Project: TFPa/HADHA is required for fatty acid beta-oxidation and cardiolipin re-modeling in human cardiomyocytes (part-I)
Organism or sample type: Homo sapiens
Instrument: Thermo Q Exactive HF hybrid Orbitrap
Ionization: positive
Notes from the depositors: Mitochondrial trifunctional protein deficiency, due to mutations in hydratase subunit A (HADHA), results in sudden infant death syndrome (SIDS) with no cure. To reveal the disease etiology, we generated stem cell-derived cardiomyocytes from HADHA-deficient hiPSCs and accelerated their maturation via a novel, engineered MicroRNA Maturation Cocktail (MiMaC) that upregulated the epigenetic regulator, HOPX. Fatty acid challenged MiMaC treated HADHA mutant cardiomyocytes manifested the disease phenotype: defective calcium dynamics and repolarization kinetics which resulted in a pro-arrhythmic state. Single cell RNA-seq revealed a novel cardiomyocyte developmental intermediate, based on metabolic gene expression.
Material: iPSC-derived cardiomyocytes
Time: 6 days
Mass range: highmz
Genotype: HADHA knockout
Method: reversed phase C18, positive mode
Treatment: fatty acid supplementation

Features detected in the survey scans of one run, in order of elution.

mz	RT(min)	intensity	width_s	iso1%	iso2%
1514.4374	9.53	4.2e4	4	114	-
1568.9217	9.53	3.9e4	4	-	-
1623.8683	9.53	3.8e4	2	175	-
1520.4583	9.53	4.1e5	6	65	-
1401.9800	9.53	4.0e5	5	-	-
1419.0059	9.53	3.8e5	6	-	-
1485.4691	9.53	1.8e5	6	108	-
1550.4388	9.53	1.7e5	6	56	-
1513.9363	9.53	1.6e5	7	90	62
1491.9543	9.53	1.4e5	7	90	-
1608.3957	9.53	1.2e5	3	55	-
1506.4552	9.53	9.5e4	7	190	-
1726.4166	9.53	8.8e4	5	91	-
1620.9045	9.53	8.7e4	9	-	-
1454.2211	9.53	8.5e4	5	84	-
1608.8953	9.53	8.5e4	5	-	-
1494.4456	9.53	8.2e4	6	-	-
1541.1119	9.53	8.2e4	6	84	42
1535.9162	9.53	7.8e4	4	-	-
1471.2502	9.53	7.7e4	6	108	-
1565.4085	9.53	7.7e4	4	67	94
1487.9878	9.53	6.6e4	6	-	-
1577.4072	9.53	6.5e4	5	-	-
1652.3908	9.53	6.5e4	8	-	-
1752.4289	9.53	6.2e4	8	127	-
1697.8352	9.53	6.2e4	9	-	-
1477.0916	9.53	6.0e4	2	-	-
1679.8557	9.53	5.9e4	5	-	-
1529.9225	9.53	5.8e4	2	-	-
1556.9173	9.53	5.8e4	5	-	-
1476.2058	9.53	5.6e4	3	88	-
1561.4343	9.53	5.1e4	5	-	-
1753.7864	9.53	5.1e4	10	-	-
1555.1306	9.53	4.8e4	6	-	-
1627.3823	9.53	4.3e4	2	-	-
1553.4030	9.53	4.1e4	4	-	-
1527.4381	9.53	3.8e4	1	139	-
1422.0150	9.53	3.8e4	5	-	-
1706.8520	9.53	3.7e4	5	-	-
1684.8475	9.53	3.7e4	2	-	-
1555.4190	9.53	3.7e4	3	157	-
1584.9345	9.53	3.6e4	3	-	-
1646.9031	9.54	6.1e4	9	-	-
1575.4085	9.54	5.2e4	3	-	-
1564.4188	9.54	3.9e4	2	-	-
1694.8315	9.55	6.3e4	9	-	-
1487.4818	9.55	6.5e4	6	-	-
1560.4375	9.56	3.8e4	5	-	-
1576.4087	9.56	5.2e4	5	-	-
1647.9093	9.56	5.2e4	5	-	-
1557.9287	9.56	5.0e4	7	-	-
1649.8866	9.56	4.9e4	5	181	-
1505.4457	9.56	4.6e4	2	-	-
1554.4171	9.56	4.5e4	3	-	-
1570.4276	9.56	4.3e4	3	-	-
1666.8694	9.56	4.0e4	5	-	-
1510.9776	9.57	2.8e5	5	88	28
1533.9688	9.57	2.1e5	6	59	-
1549.4364	9.57	1.7e5	6	-	-
1637.8744	9.57	1.4e5	10	-	-
1512.4875	9.57	1.3e5	5	-	-
1651.3868	9.57	1.1e5	6	-	-
1563.4468	9.57	1.1e5	6	44	-
1639.8855	9.57	9.0e4	9	73	47
1559.9297	9.57	6.3e4	4	-	-
1617.9177	9.57	6.0e4	10	-	-
1541.9578	9.57	5.4e4	5	-	-
1526.4350	9.57	4.6e4	5	-	-
1626.3746	9.57	4.1e4	4	-	-
1595.9061	9.57	4.0e4	5	-	-
1528.9332	9.57	3.9e4	4	103	-
1587.9485	9.57	7.6e4	4	-	-
1500.4853	9.57	7.3e4	5	-	-
1621.4060	9.57	7.1e4	6	99	-
1597.9033	9.57	5.8e4	10	86	106
1538.4336	9.57	5.2e4	7	122	-
1739.4751	9.57	4.8e4	3	140	-
1589.9361	9.57	4.8e4	5	-	-
1719.8447	9.57	4.6e4	8	-	-
1651.8838	9.57	4.6e4	3	-	-
1583.9317	9.57	4.6e4	5	60	-
1610.3951	9.57	4.3e4	5	-	-
1679.3801	9.57	4.3e4	6	85	-
1547.4278	9.57	4.0e4	2	-	-
1558.4393	9.57	3.7e4	4	146	-
1580.4227	9.58	1.1e5	5	47	-
1517.4505	9.58	1.1e5	6	-	-
1563.9504	9.58	8.7e4	6	24	-
1721.8497	9.58	6.7e4	11	-	-
1606.3910	9.58	4.3e4	4	133	-
1636.3773	9.58	4.3e4	3	-	-
1569.9380	9.58	3.6e4	5	101	-
1547.9808	9.58	2.1e5	8	-	-
1662.8913	9.58	1.2e5	11	-	-
1561.9404	9.58	9.6e4	9	114	-
1203.3342	9.58	9.4e4	3	114	80
1618.9149	9.58	7.5e4	7	79	-
1639.3800	9.58	4.0e4	3	74	-
1522.4737	9.59	2.5e5	6	76	-
1511.4832	9.59	2.5e5	6	-	-
1604.9353	9.59	2.1e5	7	91	43
1532.9641	9.59	1.5e5	7	150	-
1534.4719	9.59	1.3e5	7	93	-
1676.3997	9.59	1.2e5	5	114	65
1664.8947	9.59	8.7e4	8	63	-
1588.9410	9.59	7.5e4	6	-	-
1202.3343	9.59	7.3e4	3	-	-
1590.9273	9.59	6.5e4	5	148	-
1582.9276	9.59	5.6e4	9	-	-
1593.4301	9.59	5.3e4	6	115	-
1589.4185	9.59	4.6e4	4	-	-
1650.8888	9.59	4.6e4	2	-	-
1604.4287	9.59	3.8e4	6	-	-
1556.1327	9.59	3.8e4	5	-	-
1678.8590	9.59	3.7e4	2	-	-
1702.4167	9.59	1.4e5	5	109	67
1539.9527	9.59	7.3e4	8	80	-
1722.8490	9.59	6.0e4	7	-	-
1778.4445	9.59	5.8e4	7	108	-
1645.9085	9.59	5.6e4	4	-	-
1525.0770	9.59	5.5e4	4	48	-
1513.4911	9.59	5.1e4	4	-	-
1659.8711	9.59	4.2e4	6	-	-
1633.9046	9.59	4.1e4	3	-	-
1731.4422	9.59	4.0e4	5	-	-
1728.4317	9.60	1.3e5	5	-	-
1757.4575	9.60	4.4e4	4	-	-
1536.4751	9.60	4.0e4	3	-	-
1635.3954	9.60	3.7e4	4	-	-
1729.4341	9.62	1.6e5	5	-	-
1529.0307	9.62	1.3e5	12	53	-
1524.0737	9.62	1.2e5	4	-	-
1663.8938	9.62	1.1e5	9	-	-
1535.4829	9.62	1.0e5	5	-	-
1535.9737	9.62	7.4e4	5	-	-
1546.4733	9.62	6.9e4	6	-	-
1630.9535	9.62	5.2e4	12	82	41
1575.9426	9.62	4.2e4	4	-	-
1780.8048	9.62	4.1e4	7	-	-
1545.9729	9.62	3.9e5	8	98	-
1506.0404	9.62	2.3e5	5	75	34
1603.9308	9.62	1.6e5	8	-	-
1524.4935	9.62	8.7e4	5	41	-
1587.9423	9.62	4.7e4	3	-	-
1523.0672	9.63	1.9e5	8	-	-
1780.4602	9.63	1.4e5	4	108	59
1689.8992	9.63	3.7e4	5	65	47
1576.4589	9.63	4.0e4	4	-	-
1528.0261	9.64	1.5e5	12	-	-
1631.9419	9.64	4.1e4	4	53	-
1688.9075	9.64	4.5e4	10	-	-
1571.9949	9.70	5.2e4	10	-	-
1805.4696	9.71	7.9e4	6	-	-
1550.0066	9.71	6.8e4	11	-	-
1830.4815	9.72	6.1e4	5	109	-
1804.4659	9.72	6.1e4	6	-	-
1551.0121	9.72	6.0e4	10	-	-
1856.4953	9.72	4.1e4	4	125	-
1572.9984	9.72	5.0e4	9	52	-
1677.4077	9.77	4.7e4	4	-	-
1702.4199	9.79	7.8e4	5	-	-
1427.9894	9.82	1.8e5	8	-	-
1626.3861	9.82	1.1e5	3	95	-
1395.0072	9.82	1.1e5	6	-	-
1550.3512	9.82	9.0e4	3	102	57
1421.9443	9.82	4.2e4	7	89	-
1527.9003	9.82	3.8e4	5	96	84
1652.4011	9.82	1.9e5	4	119	-
1447.9569	9.82	1.3e5	6	85	-
1469.9406	9.82	1.1e5	6	97	83
1399.9631	9.82	9.6e4	6	86	48
1443.9266	9.82	3.9e4	6	75	-
1553.9152	9.82	7.2e4	8	101	86
1425.9781	9.83	3.2e5	7	85	-
1473.9722	9.83	2.5e5	7	94	-
1495.9561	9.83	2.5e5	8	77	-
1754.4480	9.83	1.8e5	6	121	-
1424.0407	9.84	4.9e4	6	-	-
1377.9807	9.84	1.3e5	6	83	39
1396.0116	9.84	9.4e4	6	-	-
1498.4752	9.85	4.2e4	3	64	-
1576.3677	9.86	1.3e5	4	110	71
1832.4940	9.86	4.3e5	4	124	81
1421.0228	9.86	4.3e5	6	81	41
1499.9868	9.86	4.1e5	7	90	-
1678.4161	9.86	4.1e5	5	117	-
1521.9719	9.86	3.0e5	8	85	59
1858.5096	9.86	1.6e5	4	128	82
1579.9303	9.86	1.0e5	8	100	89
1638.8921	9.86	5.7e4	8	99	70
1397.0139	9.86	4.2e4	6	-	-
1556.9227	9.87	3.7e4	8	59	-
1885.5292	9.88	3.7e4	6	-	-
1602.3840	9.88	2.7e5	5	113	67
1699.4777	9.88	3.6e4	4	126	-
1725.4938	9.89	3.7e4	5	-	-
1276.3537	9.91	1.1e5	4	112	-
1606.9517	9.91	6.4e4	7	89	41
1623.4446	9.91	6.0e4	4	104	78
1215.9713	9.91	4.3e4	4	105	36
